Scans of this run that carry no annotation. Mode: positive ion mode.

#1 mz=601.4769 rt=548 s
mz[599.4094] = 565 | mz[598.9046] = 630 | mz[598.4044] = 1000 | mz[597.9174] = 441 | mz[595.3754] = 291 | mz[563.3753] = 268 | mz[349.1850] = 215 | mz[177.1171] = 233 | mz[175.1354] = 413 | mz[144.0800] = 223 | mz[141.1664] = 291 | mz[133.0903] = 640 | mz[117.0944] = 620 | mz[102.0731] = 218 | mz[99.0847] = 484 | mz[89.0667] = 268 | mz[87.0502] = 258 | mz[85.1069] = 375

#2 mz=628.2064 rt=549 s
mz[626.4330] = 568 | mz[625.7435] = 235 | mz[625.4104] = 360 | mz[625.0756] = 204 | mz[624.7422] = 178 | mz[372.1068] = 126 | mz[371.1039] = 188 | mz[359.0305] = 288 | mz[357.0703] = 161 | mz[356.0729] = 279 | mz[355.0739] = 1000 | mz[300.0661] = 131 | mz[299.0643] = 415 | mz[285.0131] = 346 | mz[281.0541] = 116 | mz[225.0453] = 249 | mz[224.0682] = 125 | mz[223.0665] = 620

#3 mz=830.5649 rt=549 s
mz[830.5543] = 1000 | mz[827.9705] = 40 | mz[827.5315] = 26 | mz[825.5124] = 25 | mz[593.3480] = 26 | mz[505.3367] = 36 | mz[447.3006] = 43 | mz[419.2265] = 25 | mz[233.1784] = 33 | mz[228.1758] = 24 | mz[199.2146] = 29 | mz[184.0767] = 24 | mz[175.1361] = 69 | mz[157.1260] = 34 | mz[141.1679] = 30 | mz[133.0860] = 37 | mz[117.0948] = 59 | mz[85.1060] = 25

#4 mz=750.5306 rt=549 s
mz[748.5656] = 625 | mz[748.1398] = 75 | mz[747.8189] = 115 | mz[747.5591] = 1000 | mz[747.4775] = 211 | mz[747.1539] = 188 | mz[746.8187] = 109 | mz[711.9584] = 321 | mz[505.3321] = 104 | mz[447.2951] = 74 | mz[233.1785] = 61 | mz[177.1174] = 78 | mz[175.1370] = 101 | mz[157.1254] = 91 | mz[133.0912] = 127 | mz[117.0961] = 164 | mz[115.0789] = 66 | mz[89.0618] = 59

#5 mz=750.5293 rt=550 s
mz[748.5612] = 618 | mz[748.1476] = 70 | mz[747.8235] = 146 | mz[747.5620] = 1000 | mz[747.4864] = 178 | mz[747.1544] = 115 | mz[746.8154] = 67 | mz[711.9538] = 158 | mz[621.4077] = 65 | mz[389.2537] = 74 | mz[233.1783] = 76 | mz[177.1171] = 120 | mz[175.1350] = 92 | mz[157.1267] = 90 | mz[141.1709] = 60 | mz[133.0903] = 133 | mz[117.0957] = 118 | mz[115.0801] = 72

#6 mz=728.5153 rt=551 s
mz[726.8205] = 256 | mz[725.4829] = 402 | mz[621.4119] = 271 | mz[563.3722] = 335 | mz[505.3349] = 318 | mz[447.2952] = 523 | mz[389.2507] = 356 | mz[233.1767] = 390 | mz[177.1155] = 358 | mz[175.1364] = 758 | mz[157.1081] = 409 | mz[133.0897] = 449 | mz[124.0864] = 299 | mz[117.0954] = 1000 | mz[115.0799] = 256 | mz[108.0914] = 362 | mz[99.0842] = 265 | mz[89.0647] = 269

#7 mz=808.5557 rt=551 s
mz[806.6030] = 595 | mz[805.8538] = 303 | mz[805.6001] = 959 | mz[665.4063] = 432 | mz[607.3625] = 298 | mz[563.3801] = 345 | mz[549.3294] = 301 | mz[505.3325] = 502 | mz[447.2927] = 393 | mz[389.2508] = 466 | mz[331.2226] = 379 | mz[177.1162] = 369 | mz[175.1383] = 1000 | mz[157.1268] = 313 | mz[133.0925] = 478 | mz[117.0955] = 963 | mz[99.0858] = 587 | mz[89.0648] = 366

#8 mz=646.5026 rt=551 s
mz[646.4955] = 1000 | mz[644.7552] = 58 | mz[644.5910] = 20 | mz[644.4392] = 21 | mz[643.4806] = 30 | mz[643.4312] = 21 | mz[621.4230] = 15 | mz[505.3356] = 15 | mz[361.2209] = 15 | mz[177.1167] = 19 | mz[175.1387] = 17 | mz[141.1680] = 22 | mz[133.0902] = 52 | mz[117.0947] = 29 | mz[115.0786] = 19 | mz[99.0846] = 18 | mz[89.0648] = 19 | mz[71.0920] = 16

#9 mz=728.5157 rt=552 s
mz[725.4704] = 412 | mz[680.4601] = 306 | mz[679.4587] = 411 | mz[621.4172] = 362 | mz[563.3796] = 671 | mz[506.3436] = 289 | mz[505.3336] = 740 | mz[447.2970] = 898 | mz[389.2523] = 697 | mz[233.1793] = 535 | mz[186.1282] = 306 | mz[175.1359] = 809 | mz[157.1263] = 395 | mz[141.1664] = 294 | mz[133.0872] = 269 | mz[117.0949] = 1000 | mz[115.0785] = 485 | mz[99.0845] = 278

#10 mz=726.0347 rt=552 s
mz[723.4905] = 402 | mz[723.1428] = 404 | mz[723.0057] = 264 | mz[722.8102] = 279 | mz[722.4901] = 479 | mz[679.4673] = 368 | mz[621.4185] = 377 | mz[563.3762] = 380 | mz[447.2901] = 526 | mz[389.2529] = 600 | mz[233.1794] = 382 | mz[215.1489] = 263 | mz[186.1276] = 372 | mz[175.1353] = 635 | mz[157.1257] = 339 | mz[157.1083] = 297 | mz[133.0884] = 264 | mz[117.0946] = 1000

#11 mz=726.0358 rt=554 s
mz[723.4697] = 283 | mz[722.4970] = 486 | mz[679.4610] = 509 | mz[621.4195] = 577 | mz[563.3743] = 682 | mz[505.3348] = 657 | mz[447.2954] = 929 | mz[389.2557] = 601 | mz[331.2086] = 317 | mz[233.1757] = 527 | mz[186.1281] = 562 | mz[175.1368] = 865 | mz[157.1257] = 347 | mz[157.1076] = 399 | mz[133.0893] = 346 | mz[117.0958] = 1000 | mz[115.0793] = 327 | mz[99.0853] = 393

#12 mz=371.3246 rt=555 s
mz[369.4340] = 16 | mz[369.2999] = 12 | mz[368.4269] = 24 | mz[353.3614] = 11 | mz[285.0087] = 12 | mz[148.0717] = 16 | mz[147.0692] = 185 | mz[130.0616] = 70 | mz[129.0588] = 1000 | mz[112.0511] = 53 | mz[111.0484] = 709 | mz[102.0687] = 54 | mz[101.0641] = 922 | mz[83.0542] = 103 | mz[71.0914] = 65

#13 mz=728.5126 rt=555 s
mz[679.4593] = 447 | mz[621.4189] = 586 | mz[563.3759] = 769 | mz[506.3481] = 267 | mz[505.3367] = 837 | mz[447.2925] = 729 | mz[393.2979] = 678 | mz[389.2529] = 963 | mz[331.2116] = 336 | mz[313.2007] = 267 | mz[233.1779] = 304 | mz[186.1276] = 666 | mz[175.1364] = 593 | mz[157.1247] = 330 | mz[157.1064] = 334 | mz[133.0904] = 300 | mz[117.0959] = 1000 | mz[99.0855] = 304

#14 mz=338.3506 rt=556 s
mz[321.3182] = 471 | mz[303.3082] = 458 | mz[149.1367] = 700 | mz[139.1158] = 434 | mz[135.1210] = 1000 | mz[128.1112] = 504 | mz[125.1003] = 498 | mz[121.1055] = 699 | mz[114.0956] = 688 | mz[111.0850] = 542 | mz[109.1054] = 468 | mz[107.0899] = 488 | mz[100.0803] = 713 | mz[97.1059] = 965 | mz[97.0695] = 488 | mz[95.0902] = 654 | mz[93.0744] = 434 | mz[83.0905] = 956

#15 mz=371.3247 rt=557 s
mz[369.4328] = 170 | mz[368.4263] = 79 | mz[147.0679] = 270 | mz[130.0615] = 71 | mz[129.0589] = 1000 | mz[111.0482] = 641 | mz[102.0678] = 37 | mz[101.0644] = 902 | mz[83.0555] = 100 | mz[71.0903] = 59

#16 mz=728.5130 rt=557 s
mz[725.4669] = 198 | mz[679.4623] = 242 | mz[621.4169] = 293 | mz[564.3755] = 167 | mz[563.3766] = 398 | mz[505.3365] = 358 | mz[447.2944] = 449 | mz[394.3005] = 220 | mz[393.3008] = 1000 | mz[389.2519] = 434 | mz[233.1790] = 214 | mz[177.1172] = 211 | mz[175.1381] = 400 | mz[157.1266] = 202 | mz[157.1072] = 157 | mz[141.1661] = 149 | mz[117.0955] = 485 | mz[99.0848] = 221

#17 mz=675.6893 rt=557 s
mz[340.3511] = 31 | mz[339.3472] = 245 | mz[338.3444] = 1000 | mz[322.3210] = 55 | mz[321.3181] = 232 | mz[304.3115] = 27 | mz[303.3073] = 112 | mz[240.2359] = 26 | mz[198.1891] = 27 | mz[163.1528] = 27 | mz[156.1427] = 30 | mz[149.1362] = 38 | mz[142.1265] = 33 | mz[135.1209] = 35 | mz[128.1114] = 31 | mz[114.0956] = 31 | mz[111.1211] = 36 | mz[97.1055] = 39

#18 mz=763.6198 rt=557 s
mz[761.8372] = 65 | mz[761.5738] = 449 | mz[728.5093] = 33 | mz[430.2364] = 40 | mz[429.2399] = 31 | mz[428.2365] = 164 | mz[395.3110] = 49 | mz[394.3022] = 247 | mz[393.2994] = 1000 | mz[199.2084] = 25 | mz[177.1157] = 27 | mz[175.1394] = 43 | mz[157.1291] = 35 | mz[141.1667] = 24 | mz[133.0889] = 69 | mz[117.0954] = 41 | mz[99.0865] = 23 | mz[85.1063] = 28

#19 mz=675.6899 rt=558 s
mz[339.3484] = 241 | mz[338.3445] = 1000 | mz[322.3210] = 57 | mz[321.3178] = 232 | mz[303.3073] = 114 | mz[240.2353] = 32 | mz[198.1884] = 33 | mz[184.1741] = 33 | mz[156.1428] = 38 | mz[149.1367] = 42 | mz[142.1265] = 40 | mz[135.1212] = 45 | mz[128.1117] = 37 | mz[114.0953] = 34 | mz[111.1214] = 48 | mz[109.1050] = 35 | mz[97.1062] = 44 | mz[83.0901] = 35

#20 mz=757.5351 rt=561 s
mz[713.9542] = 266 | mz[711.9572] = 444 | mz[621.4200] = 192 | mz[563.3746] = 214 | mz[447.2974] = 321 | mz[389.2556] = 368 | mz[331.2093] = 238 | mz[233.1784] = 401 | mz[186.1263] = 197 | mz[184.0759] = 286 | mz[177.1181] = 206 | mz[175.1363] = 788 | mz[157.1258] = 263 | mz[157.1081] = 198 | mz[141.1683] = 283 | mz[133.0900] = 342 | mz[117.0957] = 1000 | mz[99.0831] = 179

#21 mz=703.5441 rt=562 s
mz[701.5123] = 121 | mz[700.9840] = 178 | mz[700.4830] = 611 | mz[699.9803] = 1000 | mz[699.4759] = 99 | mz[683.7916] = 121 | mz[683.4508] = 99 | mz[679.4516] = 79 | mz[359.0299] = 72 | mz[356.0761] = 85 | mz[355.0731] = 233 | mz[299.0646] = 119 | mz[223.0688] = 87 | mz[177.1160] = 127 | mz[175.1360] = 106 | mz[141.1666] = 101 | mz[133.0891] = 179 | mz[117.0953] = 199

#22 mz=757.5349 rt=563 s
mz[737.5032] = 267 | mz[711.9563] = 436 | mz[679.4603] = 387 | mz[621.4186] = 521 | mz[563.3767] = 527 | mz[505.3336] = 676 | mz[447.2931] = 715 | mz[389.2552] = 599 | mz[233.1797] = 417 | mz[186.1272] = 352 | mz[177.1167] = 314 | mz[175.1367] = 1000 | mz[157.1278] = 395 | mz[157.1094] = 422 | mz[133.0912] = 450 | mz[117.0955] = 941 | mz[115.0783] = 353 | mz[99.0870] = 284

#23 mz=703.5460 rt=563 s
mz[701.4896] = 162 | mz[700.9774] = 224 | mz[700.4813] = 860 | mz[699.9822] = 1000 | mz[699.4841] = 99 | mz[684.1180] = 157 | mz[683.7778] = 106 | mz[505.3341] = 86 | mz[359.0346] = 93 | mz[356.0733] = 119 | mz[355.0723] = 250 | mz[299.0666] = 83 | mz[223.0686] = 115 | mz[177.1143] = 132 | mz[175.1368] = 123 | mz[141.1659] = 105 | mz[133.0913] = 343 | mz[117.0956] = 300

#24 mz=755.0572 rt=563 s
mz[752.1616] = 335 | mz[751.8279] = 331 | mz[751.5122] = 513 | mz[737.5129] = 321 | mz[713.9573] = 288 | mz[711.9543] = 708 | mz[679.4614] = 309 | mz[621.4203] = 385 | mz[563.3782] = 387 | mz[505.3345] = 468 | mz[447.2927] = 691 | mz[389.2536] = 407 | mz[233.1773] = 521 | mz[186.1274] = 329 | mz[175.1355] = 660 | mz[133.0901] = 260 | mz[117.0952] = 1000 | mz[99.0844] = 317

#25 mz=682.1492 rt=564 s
mz[679.7875] = 202 | mz[679.4570] = 933 | mz[679.1165] = 1000 | mz[678.9672] = 452 | mz[678.7769] = 413 | mz[678.4741] = 755 | mz[611.3643] = 194 | mz[597.9443] = 219 | mz[505.3352] = 262 | mz[447.2894] = 269 | mz[389.2481] = 198 | mz[175.1378] = 394 | mz[157.1257] = 369 | mz[144.0827] = 214 | mz[133.0885] = 512 | mz[117.0960] = 544 | mz[115.0791] = 325 | mz[99.0845] = 196

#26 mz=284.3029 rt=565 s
mz[266.2878] = 1000 | mz[111.1211] = 292 | mz[98.1004] = 334 | mz[95.0916] = 279 | mz[84.0855] = 443 | mz[83.0886] = 521 | mz[70.0705] = 331

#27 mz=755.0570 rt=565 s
mz[752.5027] = 349 | mz[751.5052] = 423 | mz[737.5004] = 402 | mz[711.9574] = 606 | mz[679.4598] = 411 | mz[621.4177] = 564 | mz[563.3774] = 648 | mz[506.3391] = 374 | mz[505.3350] = 760 | mz[447.2945] = 822 | mz[389.2534] = 760 | mz[331.2129] = 372 | mz[313.2025] = 336 | mz[233.1776] = 464 | mz[186.1286] = 587 | mz[175.1369] = 912 | mz[157.1076] = 366 | mz[117.0954] = 1000

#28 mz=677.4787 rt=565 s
mz[675.4904] = 457 | mz[675.4610] = 363 | mz[675.1151] = 299 | mz[674.4613] = 489 | mz[674.1164] = 306 | mz[673.7858] = 382 | mz[621.4225] = 401 | mz[505.3397] = 519 | mz[447.2894] = 379 | mz[338.3451] = 392 | mz[177.1158] = 591 | mz[175.1363] = 379 | mz[144.0817] = 342 | mz[141.1665] = 506 | mz[133.0900] = 731 | mz[117.0940] = 1000 | mz[89.0654] = 446 | mz[85.1063] = 377

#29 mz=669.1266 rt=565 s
mz[666.6334] = 229 | mz[651.4335] = 195 | mz[621.4234] = 290 | mz[563.3745] = 196 | mz[549.3676] = 284 | mz[505.3300] = 342 | mz[447.2924] = 422 | mz[389.2550] = 307 | mz[311.2960] = 682 | mz[177.1156] = 332 | mz[175.1362] = 418 | mz[157.1254] = 237 | mz[141.1675] = 203 | mz[133.0900] = 632 | mz[117.0950] = 1000 | mz[115.0798] = 321 | mz[89.0654] = 288 | mz[87.0490] = 205

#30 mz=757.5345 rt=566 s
mz[737.5030] = 346 | mz[711.9545] = 271 | mz[679.4635] = 414 | mz[621.4222] = 573 | mz[563.3766] = 576 | mz[506.3400] = 329 | mz[505.3357] = 882 | mz[447.2960] = 953 | mz[389.2523] = 795 | mz[371.2447] = 253 | mz[331.2101] = 288 | mz[233.1784] = 489 | mz[186.1287] = 570 | mz[175.1370] = 612 | mz[157.1271] = 237 | mz[157.1075] = 282 | mz[133.0904] = 253 | mz[117.0955] = 1000

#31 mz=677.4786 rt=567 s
mz[675.4896] = 370 | mz[674.7820] = 408 | mz[674.4634] = 518 | mz[674.0991] = 321 | mz[669.4037] = 321 | mz[654.4420] = 418 | mz[654.0997] = 487 | mz[621.4164] = 434 | mz[447.2910] = 376 | mz[331.2124] = 299 | mz[177.1166] = 608 | mz[175.1369] = 649 | mz[141.1678] = 649 | mz[133.0912] = 610 | mz[117.0950] = 1000 | mz[115.0808] = 353 | mz[89.0644] = 445 | mz[85.1063] = 299

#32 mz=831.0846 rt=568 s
mz[829.5685] = 780 | mz[825.5560] = 386 | mz[776.1772] = 347 | mz[757.5230] = 473 | mz[750.5031] = 364 | mz[679.4543] = 301 | mz[651.4319] = 388 | mz[621.4192] = 434 | mz[593.3792] = 381 | mz[563.3768] = 371 | mz[505.3408] = 336 | mz[477.3097] = 309 | mz[447.2950] = 516 | mz[389.2560] = 351 | mz[186.1297] = 322 | mz[175.1355] = 880 | mz[157.1251] = 508 | mz[117.0960] = 1000

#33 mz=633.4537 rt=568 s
mz[631.4906] = 222 | mz[631.4132] = 174 | mz[631.0872] = 252 | mz[630.7443] = 172 | mz[630.4231] = 1000 | mz[630.0839] = 614 | mz[265.1953] = 192 | mz[177.1166] = 440 | mz[175.1343] = 178 | mz[157.1230] = 180 | mz[133.0875] = 456 | mz[132.1068] = 172 | mz[117.0945] = 593 | mz[115.0808] = 163 | mz[99.0838] = 198 | mz[89.0654] = 354 | mz[87.0480] = 225 | mz[85.1061] = 175

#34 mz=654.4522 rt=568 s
mz[621.4260] = 297 | mz[563.3747] = 495 | mz[505.3313] = 455 | mz[447.2904] = 455 | mz[389.2532] = 244 | mz[349.1824] = 209 | mz[311.2965] = 243 | mz[233.1764] = 209 | mz[177.1152] = 721 | mz[175.1381] = 390 | mz[157.1259] = 236 | mz[141.1665] = 349 | mz[133.0906] = 771 | mz[117.0958] = 1000 | mz[99.0855] = 204 | mz[89.0630] = 629 | mz[87.0491] = 297 | mz[85.1071] = 404

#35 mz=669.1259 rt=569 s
mz[666.6461] = 279 | mz[621.4236] = 252 | mz[567.3420] = 242 | mz[563.3744] = 227 | mz[505.3324] = 260 | mz[447.2958] = 224 | mz[393.2122] = 197 | mz[389.2552] = 441 | mz[331.2068] = 276 | mz[311.2989] = 1000 | mz[175.1355] = 218 | mz[157.1244] = 195 | mz[141.1684] = 302 | mz[133.0905] = 487 | mz[117.0947] = 727 | mz[115.0812] = 259 | mz[99.0842] = 242 | mz[85.1057] = 337

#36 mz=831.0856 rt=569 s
mz[829.5737] = 1000 | mz[767.5173] = 536 | mz[757.5198] = 610 | mz[710.4790] = 381 | mz[651.4243] = 856 | mz[621.4207] = 483 | mz[593.3915] = 431 | mz[563.3790] = 629 | mz[535.3439] = 479 | mz[505.3320] = 459 | mz[447.2960] = 766 | mz[389.2519] = 495 | mz[186.1293] = 376 | mz[177.1199] = 471 | mz[175.1368] = 763 | mz[133.0901] = 775 | mz[117.0964] = 737 | mz[99.0870] = 632

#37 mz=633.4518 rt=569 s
mz[631.4703] = 366 | mz[631.4113] = 344 | mz[631.0846] = 351 | mz[630.7512] = 305 | mz[630.4208] = 1000 | mz[630.0810] = 634 | mz[622.4274] = 344 | mz[621.4167] = 357 | mz[563.3852] = 316 | mz[447.3013] = 666 | mz[389.2526] = 433 | mz[233.1763] = 464 | mz[177.1145] = 436 | mz[175.1392] = 431 | mz[133.0889] = 767 | mz[117.0960] = 919 | mz[115.0803] = 301 | mz[89.0639] = 555

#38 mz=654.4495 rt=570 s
mz[639.3907] = 343 | mz[621.4164] = 587 | mz[563.3746] = 751 | mz[505.3302] = 653 | mz[447.2907] = 865 | mz[418.2597] = 382 | mz[389.2427] = 651 | mz[371.2408] = 343 | mz[331.2156] = 347 | mz[313.2040] = 408 | mz[233.1738] = 448 | mz[177.1149] = 441 | mz[175.1373] = 913 | mz[133.0904] = 1000 | mz[117.0946] = 909 | mz[89.0639] = 371 | mz[85.1052] = 345 | mz[71.0905] = 483

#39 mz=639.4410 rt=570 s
mz[621.4216] = 412 | mz[563.3774] = 403 | mz[505.3415] = 475 | mz[447.2958] = 386 | mz[389.2524] = 372 | mz[375.2365] = 303 | mz[331.2131] = 419 | mz[311.2985] = 914 | mz[283.2678] = 963 | mz[233.1796] = 470 | mz[177.1159] = 620 | mz[175.1369] = 583 | mz[141.1675] = 329 | mz[133.0903] = 865 | mz[124.0850] = 301 | mz[117.0947] = 1000 | mz[99.0848] = 379 | mz[89.0655] = 301

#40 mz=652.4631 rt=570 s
mz[650.4316] = 277 | mz[650.0977] = 442 | mz[649.7637] = 812 | mz[649.4308] = 1000 | mz[649.0988] = 376 | mz[621.4171] = 140 | mz[563.3804] = 192 | mz[505.3305] = 145 | mz[447.2959] = 147 | mz[418.2578] = 96 | mz[389.2514] = 217 | mz[157.1270] = 137 | mz[141.1681] = 105 | mz[133.0902] = 196 | mz[117.0964] = 238 | mz[115.0791] = 114 | mz[89.0642] = 117 | mz[85.1050] = 129

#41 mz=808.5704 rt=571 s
mz[806.6027] = 621 | mz[805.8568] = 304 | mz[805.6042] = 1000 | mz[805.5347] = 367 | mz[781.5337] = 242 | mz[607.3975] = 236 | mz[563.3804] = 310 | mz[505.3279] = 285 | mz[491.3220] = 216 | mz[447.2909] = 251 | mz[389.2509] = 300 | mz[233.1784] = 338 | mz[175.1355] = 298 | mz[157.1253] = 237 | mz[117.0945] = 706 | mz[115.0777] = 224 | mz[99.0851] = 299 | mz[89.0649] = 204

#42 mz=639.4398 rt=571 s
mz[621.4193] = 626 | mz[505.3340] = 511 | mz[479.2862] = 536 | mz[447.2984] = 901 | mz[389.2511] = 594 | mz[313.1994] = 404 | mz[311.3020] = 783 | mz[283.2674] = 1000 | mz[186.1283] = 404 | mz[177.1150] = 566 | mz[175.1368] = 853 | mz[173.1035] = 424 | mz[157.1254] = 561 | mz[133.0901] = 733 | mz[117.0961] = 851 | mz[115.0806] = 354 | mz[99.0844] = 347 | mz[89.0650] = 566

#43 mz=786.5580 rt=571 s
mz[737.5129] = 233 | mz[732.4830] = 236 | mz[732.1490] = 413 | mz[621.4265] = 318 | mz[563.3846] = 307 | mz[505.3364] = 399 | mz[447.2964] = 224 | mz[389.2521] = 482 | mz[233.1787] = 339 | mz[186.1301] = 294 | mz[184.0771] = 381 | mz[175.1364] = 662 | mz[157.1256] = 232 | mz[117.0945] = 1000 | mz[115.0802] = 376 | mz[108.0928] = 355 | mz[99.0852] = 352 | mz[89.0634] = 246

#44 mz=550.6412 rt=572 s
mz[548.3458] = 580 | mz[547.3906] = 840 | mz[298.3515] = 1000 | mz[282.2790] = 500 | mz[227.2141] = 692 | mz[210.1866] = 685

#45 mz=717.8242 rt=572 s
mz[715.5079] = 276 | mz[715.0025] = 620 | mz[714.4938] = 1000 | mz[713.9958] = 407 | mz[713.4346] = 237 | mz[563.3750] = 305 | mz[491.3069] = 243 | mz[447.2919] = 349 | mz[375.2316] = 267 | mz[177.1165] = 545 | mz[175.1400] = 346 | mz[157.1250] = 308 | mz[141.1679] = 454 | mz[133.0892] = 680 | mz[117.0945] = 565 | mz[99.0844] = 370 | mz[89.0637] = 388 | mz[87.0494] = 581

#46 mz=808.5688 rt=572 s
mz[806.6039] = 1000 | mz[806.2019] = 385 | mz[805.5965] = 899 | mz[805.5361] = 303 | mz[781.5280] = 275 | mz[665.4429] = 315 | mz[607.4036] = 315 | mz[549.3589] = 293 | mz[491.3201] = 300 | mz[447.2973] = 682 | mz[433.2800] = 395 | mz[389.2536] = 431 | mz[375.2338] = 351 | mz[233.1778] = 505 | mz[175.1364] = 549 | mz[133.0898] = 328 | mz[117.0967] = 633 | mz[99.0851] = 343

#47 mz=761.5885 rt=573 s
mz[759.5313] = 84 | mz[759.0247] = 268 | mz[758.5208] = 628 | mz[758.0222] = 1000 | mz[757.8399] = 54 | mz[757.5244] = 96 | mz[702.7988] = 53 | mz[233.1786] = 46 | mz[184.0783] = 53 | mz[177.1131] = 58 | mz[176.1387] = 45 | mz[175.1368] = 128 | mz[157.1270] = 48 | mz[141.1686] = 57 | mz[133.0894] = 68 | mz[117.0940] = 98 | mz[115.0808] = 55 | mz[99.0854] = 74

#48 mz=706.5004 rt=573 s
mz[704.5388] = 91 | mz[704.4932] = 86 | mz[704.1367] = 234 | mz[703.8021] = 404 | mz[703.4666] = 867 | mz[703.1328] = 1000 | mz[702.7990] = 569 | mz[357.0701] = 65 | mz[356.0712] = 102 | mz[355.0744] = 117 | mz[301.0627] = 66 | mz[299.0648] = 59 | mz[223.0683] = 85 | mz[177.1156] = 99 | mz[141.1678] = 96 | mz[133.0892] = 116 | mz[117.0958] = 155 | mz[89.0646] = 78

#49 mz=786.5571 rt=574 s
mz[737.5034] = 385 | mz[680.4661] = 257 | mz[679.4612] = 538 | mz[621.4183] = 566 | mz[564.3768] = 282 | mz[563.3763] = 870 | mz[505.3353] = 858 | mz[447.2942] = 1000 | mz[389.2516] = 663 | mz[331.2117] = 259 | mz[291.2224] = 252 | mz[233.1777] = 420 | mz[186.1281] = 699 | mz[175.1353] = 703 | mz[157.1086] = 413 | mz[133.0892] = 258 | mz[117.0954] = 934 | mz[87.0498] = 288

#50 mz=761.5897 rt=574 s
mz[759.5267] = 142 | mz[759.0267] = 217 | mz[758.5255] = 709 | mz[758.0181] = 1000 | mz[757.5131] = 93 | mz[703.1348] = 62 | mz[233.1791] = 94 | mz[177.1168] = 64 | mz[175.1371] = 125 | mz[157.1264] = 80 | mz[141.1681] = 80 | mz[133.0902] = 166 | mz[117.0943] = 263 | mz[115.0800] = 112 | mz[108.0909] = 66 | mz[99.0842] = 104 | mz[89.0646] = 103 | mz[87.0495] = 95

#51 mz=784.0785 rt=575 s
mz[782.1859] = 206 | mz[781.8529] = 471 | mz[781.5209] = 730 | mz[781.1823] = 1000 | mz[780.8490] = 900 | mz[780.5372] = 248 | mz[737.5042] = 258 | mz[679.4610] = 252 | mz[621.4214] = 230 | mz[563.3816] = 233 | mz[505.3353] = 308 | mz[447.2964] = 306 | mz[389.2560] = 255 | mz[233.1780] = 181 | mz[186.1285] = 228 | mz[175.1366] = 399 | mz[157.1254] = 172 | mz[117.0956] = 535

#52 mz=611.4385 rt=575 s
mz[609.7542] = 226 | mz[609.4108] = 474 | mz[609.3423] = 1000 | mz[563.3741] = 394 | mz[505.3356] = 278 | mz[448.2950] = 206 | mz[447.2879] = 322 | mz[389.2486] = 267 | mz[380.2467] = 246 | mz[177.1152] = 273 | mz[175.1363] = 432 | mz[141.1669] = 609 | mz[133.0899] = 291 | mz[117.0953] = 354 | mz[99.0854] = 372 | mz[89.0642] = 309 | mz[85.1051] = 217 | mz[71.0917] = 257

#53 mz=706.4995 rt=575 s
mz[703.8051] = 399 | mz[703.4658] = 950 | mz[703.1341] = 1000 | mz[702.7998] = 435 | mz[371.1001] = 191 | mz[361.0296] = 206 | mz[360.0315] = 218 | mz[359.0316] = 224 | mz[357.0710] = 534 | mz[356.0727] = 540 | mz[355.0731] = 669 | mz[301.0604] = 200 | mz[300.0642] = 224 | mz[299.0646] = 380 | mz[285.0131] = 225 | mz[225.0484] = 253 | mz[224.0672] = 207 | mz[223.0670] = 332

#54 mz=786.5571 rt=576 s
mz[737.5038] = 533 | mz[679.4639] = 692 | mz[621.4175] = 577 | mz[563.3781] = 841 | mz[506.3393] = 262 | mz[505.3367] = 723 | mz[447.2954] = 1000 | mz[390.2570] = 264 | mz[389.2522] = 985 | mz[331.2146] = 316 | mz[233.1767] = 537 | mz[186.1279] = 387 | mz[175.1366] = 690 | mz[157.1243] = 368 | mz[157.1076] = 324 | mz[117.0951] = 812 | mz[115.0790] = 306 | mz[99.0845] = 255

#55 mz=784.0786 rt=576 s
mz[781.8497] = 360 | mz[781.5196] = 770 | mz[781.1816] = 917 | mz[781.0458] = 279 | mz[780.8492] = 1000 | mz[780.5316] = 451 | mz[737.5069] = 281 | mz[679.4626] = 302 | mz[621.4185] = 338 | mz[563.3760] = 438 | mz[505.3355] = 472 | mz[447.2942] = 550 | mz[389.2535] = 348 | mz[233.1780] = 291 | mz[186.1279] = 364 | mz[175.1363] = 531 | mz[157.1259] = 217 | mz[117.0951] = 662

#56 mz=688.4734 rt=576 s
mz[686.4868] = 102 | mz[685.9802] = 271 | mz[685.4777] = 845 | mz[684.9754] = 1000 | mz[684.4772] = 106 | mz[614.3943] = 81 | mz[563.3732] = 84 | mz[505.3263] = 103 | mz[447.2927] = 162 | mz[389.2515] = 70 | mz[313.2024] = 95 | mz[177.1173] = 71 | mz[175.1369] = 95 | mz[133.0907] = 129 | mz[117.0957] = 200 | mz[115.0796] = 73 | mz[99.0844] = 89 | mz[87.0486] = 76

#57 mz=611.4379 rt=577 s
mz[609.7415] = 577 | mz[609.3412] = 973 | mz[563.3704] = 482 | mz[505.3359] = 366 | mz[503.3159] = 294 | mz[449.2709] = 403 | mz[447.2925] = 561 | mz[389.2470] = 350 | mz[331.2097] = 419 | mz[313.2010] = 353 | mz[233.1795] = 340 | mz[177.1164] = 614 | mz[175.1385] = 564 | mz[141.1676] = 712 | mz[133.0907] = 1000 | mz[117.0934] = 927 | mz[103.0787] = 297 | mz[87.0467] = 304

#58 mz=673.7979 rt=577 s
mz[671.4824] = 457 | mz[670.9664] = 728 | mz[670.4698] = 1000 | mz[563.3797] = 470 | mz[447.2983] = 498 | mz[389.2435] = 478 | mz[233.1783] = 320 | mz[186.1293] = 305 | mz[177.1171] = 483 | mz[175.1369] = 640 | mz[157.1263] = 337 | mz[144.0807] = 358 | mz[133.0919] = 802 | mz[117.0954] = 926 | mz[115.0797] = 403 | mz[99.0857] = 443 | mz[89.0636] = 390 | mz[85.1064] = 367

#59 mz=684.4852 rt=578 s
mz[682.7823] = 1000 | mz[679.4579] = 354 | mz[621.4188] = 179 | mz[563.3748] = 382 | mz[556.3530] = 180 | mz[505.3388] = 330 | mz[447.2906] = 318 | mz[393.2145] = 286 | mz[389.2516] = 327 | mz[313.2014] = 211 | mz[177.1162] = 318 | mz[175.1372] = 278 | mz[141.1673] = 234 | mz[133.0899] = 419 | mz[117.0951] = 401 | mz[115.0788] = 230 | mz[99.0867] = 242 | mz[87.0494] = 186

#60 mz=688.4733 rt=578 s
mz[686.4811] = 110 | mz[685.9791] = 265 | mz[685.4761] = 728 | mz[684.9768] = 1000 | mz[679.4597] = 69 | mz[621.4219] = 80 | mz[563.3768] = 104 | mz[556.3575] = 70 | mz[527.3292] = 62 | mz[505.3322] = 86 | mz[447.2919] = 96 | mz[389.2499] = 100 | mz[177.1123] = 49 | mz[175.1359] = 106 | mz[133.0906] = 94 | mz[117.0952] = 188 | mz[115.0790] = 50 | mz[99.0853] = 70

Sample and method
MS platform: impact
Method: LC-MS C18 positive ESI, maXis Impact
Run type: pooled QC
MassIVE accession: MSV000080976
